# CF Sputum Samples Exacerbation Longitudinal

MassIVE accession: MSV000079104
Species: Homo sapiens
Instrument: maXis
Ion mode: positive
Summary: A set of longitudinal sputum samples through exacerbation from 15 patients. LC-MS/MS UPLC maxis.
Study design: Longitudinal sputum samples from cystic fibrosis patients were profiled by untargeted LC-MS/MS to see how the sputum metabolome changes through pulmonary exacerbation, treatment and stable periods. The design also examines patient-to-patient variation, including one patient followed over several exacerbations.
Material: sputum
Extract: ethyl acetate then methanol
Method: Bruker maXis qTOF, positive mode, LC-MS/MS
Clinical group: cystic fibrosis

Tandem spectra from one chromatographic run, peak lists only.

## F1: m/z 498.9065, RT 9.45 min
m/z 109.100 [0.134]; 135.002 [0.115]; 158.965 [1.000]; 159.966 [0.150]; 191.066 [0.112]; 226.954 [0.639]; 298.915 [0.156]; 308.907 [0.174]; 322.863 [0.174]; 339.182 [0.140]; 340.904 [0.165]; 392.792 [0.174]; 425.182 [0.128]; 442.291 [0.106]; 455.072 [0.134]; 480.365 [0.140]; 497.261 [0.181]; 497.373 [0.140].

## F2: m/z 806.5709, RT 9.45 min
m/z 146.984 [0.234]; 184.074 [0.639]; 226.955 [0.365]; 313.292 [0.262]; 337.281 [0.373]; 366.920 [0.250]; 530.832 [0.258]; 598.484 [0.332]; 623.507 [0.533]; 627.541 [0.271]; 627.860 [0.254]; 697.521 [0.250]; 697.534 [0.295]; 737.599 [0.365]; 747.491 [0.754]; 749.519 [0.377]; 755.527 [0.258]; 806.577 [1.000].

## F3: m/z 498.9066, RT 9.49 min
m/z 149.053 [0.218]; 158.028 [0.314]; 158.964 [0.975]; 158.998 [0.230]; 161.022 [0.209]; 191.190 [0.197]; 193.080 [0.264]; 217.108 [0.184]; 224.250 [0.213]; 226.955 [1.000]; 230.933 [0.205]; 294.954 [0.184]; 314.911 [0.260]; 328.189 [0.230]; 349.170 [0.255]; 395.289 [0.188]; 429.349 [0.197]; 454.355 [0.197].

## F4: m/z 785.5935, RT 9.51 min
m/z 125.001 [0.026]; 146.983 [0.117]; 184.075 [1.000]; 185.078 [0.116]; 186.075 [0.026]; 370.903 [0.027]; 534.862 [0.026]; 536.898 [0.023]; 556.835 [0.023]; 598.494 [0.047]; 599.507 [0.093]; 605.547 [0.027]; 722.506 [0.045]; 723.499 [0.034]; 781.564 [0.042]; 782.568 [0.102]; 783.572 [0.043]; 785.605 [0.040].

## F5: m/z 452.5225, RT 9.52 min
m/z 141.957 [0.090]; 162.937 [0.109]; 170.195 [0.010]; 199.234 [0.115]; 243.282 [0.062]; 252.283 [0.028]; 293.221 [0.071]; 315.172 [0.068]; 317.203 [0.056]; 320.184 [0.104]; 339.149 [0.095]; 362.254 [0.021]; 364.260 [0.056]; 364.861 [0.094]; 383.293 [0.064]; 413.259 [0.073]; 452.523 [1.000].

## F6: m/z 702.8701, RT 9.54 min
m/z 134.999 [0.149]; 158.960 [0.248]; 184.074 [0.812]; 200.960 [0.149]; 226.953 [1.000]; 227.961 [0.155]; 230.930 [0.295]; 339.294 [0.316]; 340.305 [0.212]; 352.917 [0.179]; 362.930 [0.304]; 412.855 [0.179]; 430.914 [0.161]; 493.430 [0.149]; 542.520 [0.206]; 554.424 [0.155]; 572.769 [0.152]; 639.478 [0.263].

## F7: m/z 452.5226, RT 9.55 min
m/z 122.947 [0.114]; 181.085 [0.098]; 202.937 [0.094]; 221.120 [0.078]; 228.277 [0.074]; 230.930 [0.098]; 241.724 [0.038]; 243.298 [0.082]; 411.348 [0.072]; 414.267 [0.038]; 450.135 [0.050]; 452.520 [1.000].

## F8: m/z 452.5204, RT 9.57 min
m/z 135.002 [0.068]; 158.963 [0.148]; 181.026 [0.117]; 226.275 [0.138]; 305.732 [0.083]; 322.253 [0.104]; 335.217 [0.122]; 371.168 [0.107]; 375.213 [0.169]; 382.300 [0.094]; 413.275 [0.075]; 442.785 [0.088]; 449.490 [0.091]; 450.887 [0.068]; 452.527 [1.000].

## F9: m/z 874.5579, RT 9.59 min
m/z 184.074 [0.348]; 226.953 [0.209]; 430.927 [0.216]; 452.507 [0.183]; 455.353 [0.234]; 504.879 [0.187]; 533.224 [0.187]; 670.304 [0.205]; 697.586 [0.187]; 698.544 [0.271]; 779.238 [0.176]; 780.563 [0.212]; 781.545 [0.187]; 806.576 [1.000]; 807.575 [0.319]; 808.583 [0.377]; 808.635 [0.267]; 813.596 [0.212].

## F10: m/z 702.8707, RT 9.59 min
m/z 124.044 [0.153]; 129.990 [0.142]; 158.966 [0.167]; 184.076 [0.504]; 185.074 [0.159]; 226.953 [1.000]; 294.944 [0.318]; 337.286 [0.148]; 362.931 [0.337]; 364.260 [0.156]; 430.916 [0.186]; 476.830 [0.167]; 483.831 [0.156]; 496.840 [0.181]; 515.471 [0.145]; 516.491 [0.156]; 561.508 [0.167]; 598.418 [0.173].

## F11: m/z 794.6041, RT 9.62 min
m/z 146.983 [0.315]; 184.075 [1.000]; 307.112 [0.211]; 375.251 [0.208]; 459.250 [0.315]; 589.568 [0.225]; 589.870 [0.265]; 623.493 [0.211]; 668.461 [0.232]; 721.490 [0.205]; 735.536 [0.547]; 736.541 [0.211]; 737.549 [0.232]; 749.511 [0.255]; 759.027 [0.248]; 780.549 [0.315]; 792.593 [0.346]; 794.607 [0.299].

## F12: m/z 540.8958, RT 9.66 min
m/z 132.979 [0.442]; 158.963 [0.450]; 200.954 [1.000]; 257.219 [0.342]; 265.968 [0.458]; 267.001 [0.408]; 270.988 [0.642]; 288.878 [0.308]; 308.900 [0.558]; 345.228 [0.358]; 345.368 [0.458]; 346.916 [0.283]; 349.158 [0.358]; 473.303 [0.483]; 474.330 [0.442]; 475.288 [0.358]; 502.502 [0.408]; 538.610 [0.417].

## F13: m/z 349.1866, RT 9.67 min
m/z 97.063 [0.149]; 123.044 [0.144]; 136.109 [0.267]; 171.973 [0.233]; 184.078 [0.312]; 221.111 [0.149]; 230.063 [0.243]; 300.873 [0.139]; 303.329 [0.064]; 331.192 [0.287]; 349.190 [1.000].

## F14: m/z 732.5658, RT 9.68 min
m/z 146.985 [0.092]; 183.088 [0.077]; 184.075 [1.000]; 185.080 [0.116]; 186.076 [0.074]; 200.951 [0.083]; 211.248 [0.091]; 294.944 [0.083]; 307.307 [0.082]; 331.301 [0.074]; 339.311 [0.095]; 381.313 [0.100]; 437.865 [0.074]; 458.833 [0.094]; 591.607 [0.116]; 597.483 [0.079]; 728.498 [0.077]; 732.570 [0.185].

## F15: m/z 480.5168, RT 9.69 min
m/z 97.065 [0.169]; 140.960 [0.195]; 153.054 [0.157]; 158.963 [0.157]; 208.946 [0.169]; 222.911 [0.180]; 228.237 [0.375]; 237.114 [0.221]; 256.268 [0.154]; 293.176 [0.176]; 300.880 [0.142]; 301.101 [0.187]; 366.894 [0.183]; 410.311 [0.150]; 442.312 [0.131]; 478.283 [0.206]; 478.548 [0.165]; 480.519 [1.000].

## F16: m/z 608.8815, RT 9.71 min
m/z 90.977 [0.124]; 130.158 [0.114]; 200.955 [1.000]; 208.963 [0.117]; 226.951 [0.180]; 249.156 [0.139]; 255.234 [0.126]; 270.980 [0.129]; 300.883 [0.107]; 311.902 [0.136]; 336.067 [0.136]; 336.933 [0.139]; 337.930 [0.141]; 367.908 [0.144]; 424.882 [0.122]; 437.357 [0.114]; 524.250 [0.117]; 606.695 [0.192].

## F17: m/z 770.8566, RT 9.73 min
m/z 127.160 [0.071]; 146.984 [0.114]; 150.124 [0.066]; 158.963 [0.073]; 164.009 [0.110]; 184.075 [1.000]; 185.080 [0.139]; 226.953 [0.231]; 294.939 [0.069]; 362.928 [0.113]; 430.921 [0.216]; 498.906 [0.075]; 597.508 [0.072]; 629.555 [0.095]; 709.526 [0.191]; 710.530 [0.068]; 712.522 [0.089]; 768.586 [0.151].

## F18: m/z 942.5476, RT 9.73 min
m/z 309.761 [0.489]; 395.273 [0.390]; 400.167 [0.383]; 581.552 [0.397]; 599.585 [0.369]; 657.826 [0.369]; 690.864 [0.447]; 742.551 [0.454]; 782.531 [0.426]; 806.564 [0.929]; 807.473 [0.440]; 807.581 [1.000]; 808.584 [0.461]; 813.586 [0.369]; 815.603 [0.440]; 815.819 [0.440]; 817.622 [0.369]; 835.186 [0.482].

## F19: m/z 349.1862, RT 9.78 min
m/z 125.008 [0.291]; 262.048 [0.227]; 278.909 [0.215]; 305.165 [0.302]; 347.209 [0.180]; 349.188 [1.000].

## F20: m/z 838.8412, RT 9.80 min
m/z 146.983 [0.307]; 172.953 [0.312]; 184.075 [0.392]; 226.952 [0.932]; 294.940 [0.307]; 295.197 [0.369]; 362.925 [1.000]; 363.930 [0.574]; 430.917 [0.898]; 472.892 [0.312]; 498.898 [0.602]; 566.894 [0.562]; 740.510 [0.375]; 768.601 [0.477]; 770.518 [0.460]; 780.578 [0.477]; 835.671 [0.352]; 836.634 [0.636].

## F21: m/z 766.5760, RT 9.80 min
m/z 146.985 [0.130]; 184.074 [1.000]; 185.077 [0.213]; 195.001 [0.118]; 211.094 [0.126]; 226.953 [0.406]; 270.978 [0.110]; 362.933 [0.167]; 561.555 [0.129]; 625.512 [0.110]; 627.516 [0.116]; 697.536 [0.221]; 699.754 [0.108]; 709.519 [0.269]; 721.487 [0.177]; 725.562 [0.153]; 763.469 [0.110]; 766.567 [0.365].

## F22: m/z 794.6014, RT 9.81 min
m/z 146.984 [0.249]; 184.074 [1.000]; 263.245 [0.215]; 485.895 [0.179]; 508.270 [0.185]; 597.513 [0.194]; 605.544 [0.258]; 606.562 [0.197]; 608.574 [0.185]; 666.471 [0.200]; 712.483 [0.236]; 723.575 [0.185]; 727.521 [0.200]; 735.547 [0.200]; 737.554 [0.512]; 747.489 [0.370]; 790.534 [0.227]; 794.602 [0.563].

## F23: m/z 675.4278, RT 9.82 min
m/z 107.966 [0.055]; 125.001 [0.044]; 184.075 [0.386]; 200.955 [0.120]; 202.996 [0.043]; 226.952 [0.156]; 265.971 [0.047]; 268.942 [0.045]; 270.981 [0.086]; 305.183 [0.047]; 315.960 [0.051]; 336.931 [0.096]; 337.923 [0.038]; 445.377 [0.042]; 510.331 [0.054]; 542.316 [0.042]; 576.500 [0.038]; 675.430 [1.000].

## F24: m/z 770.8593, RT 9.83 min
m/z 120.965 [0.090]; 132.991 [0.095]; 158.966 [0.137]; 164.008 [0.189]; 184.076 [1.000]; 207.103 [0.104]; 226.953 [0.403]; 294.941 [0.112]; 362.935 [0.258]; 430.919 [0.315]; 559.185 [0.086]; 585.524 [0.095]; 611.557 [0.093]; 709.511 [0.210]; 709.525 [0.122]; 712.542 [0.099]; 731.507 [0.112]; 768.593 [0.157].

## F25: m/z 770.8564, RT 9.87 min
m/z 125.001 [0.100]; 146.980 [0.095]; 184.075 [1.000]; 185.077 [0.119]; 216.923 [0.097]; 226.955 [0.377]; 294.942 [0.136]; 362.930 [0.183]; 364.264 [0.110]; 413.255 [0.110]; 415.224 [0.102]; 433.230 [0.097]; 460.279 [0.108]; 520.802 [0.097]; 585.524 [0.092]; 709.519 [0.272]; 710.507 [0.141]; 768.603 [0.167].

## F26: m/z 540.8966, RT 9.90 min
m/z 104.103 [0.191]; 134.999 [0.155]; 158.968 [0.179]; 200.953 [1.000]; 202.956 [0.132]; 222.905 [0.144]; 223.128 [0.155]; 226.952 [0.232]; 326.342 [0.126]; 336.947 [0.176]; 343.123 [0.129]; 380.334 [0.170]; 411.186 [0.126]; 492.555 [0.117]; 499.007 [0.132]; 499.305 [0.155]; 537.630 [0.117]; 538.620 [0.135].

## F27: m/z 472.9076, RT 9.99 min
m/z 113.118 [0.386]; 129.990 [1.000]; 135.002 [0.773]; 150.129 [0.500]; 158.960 [0.424]; 197.972 [0.386]; 200.957 [0.689]; 223.116 [0.379]; 262.903 [0.258]; 311.080 [0.432]; 335.294 [0.364]; 405.315 [0.356]; 412.838 [0.371]; 416.880 [0.295]; 424.345 [0.265]; 430.294 [0.280]; 441.207 [0.280]; 471.331 [0.712].

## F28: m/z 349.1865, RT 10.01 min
m/z 188.074 [0.460]; 277.180 [0.388]; 300.883 [0.276]; 307.182 [0.263]; 335.163 [0.132]; 344.219 [0.230]; 347.246 [0.263]; 349.185 [1.000].

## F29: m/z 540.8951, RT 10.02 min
m/z 116.053 [0.251]; 129.992 [0.251]; 135.005 [0.383]; 168.107 [0.227]; 172.082 [0.268]; 185.075 [0.210]; 200.955 [1.000]; 218.085 [0.203]; 231.094 [0.237]; 270.982 [0.264]; 276.932 [0.214]; 322.348 [0.200]; 329.329 [0.258]; 380.336 [0.857]; 381.339 [0.319]; 521.274 [0.200]; 537.633 [0.210]; 538.651 [0.397].

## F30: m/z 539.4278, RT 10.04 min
m/z 132.986 [0.218]; 133.078 [0.221]; 135.004 [0.200]; 140.109 [0.225]; 158.968 [0.193]; 161.025 [0.200]; 168.107 [0.218]; 200.953 [1.000]; 218.073 [0.218]; 226.953 [0.354]; 230.921 [0.232]; 244.261 [0.196]; 265.963 [0.207]; 536.616 [0.593]; 537.280 [0.261]; 537.405 [0.196]; 537.620 [0.479]; 539.423 [0.489].
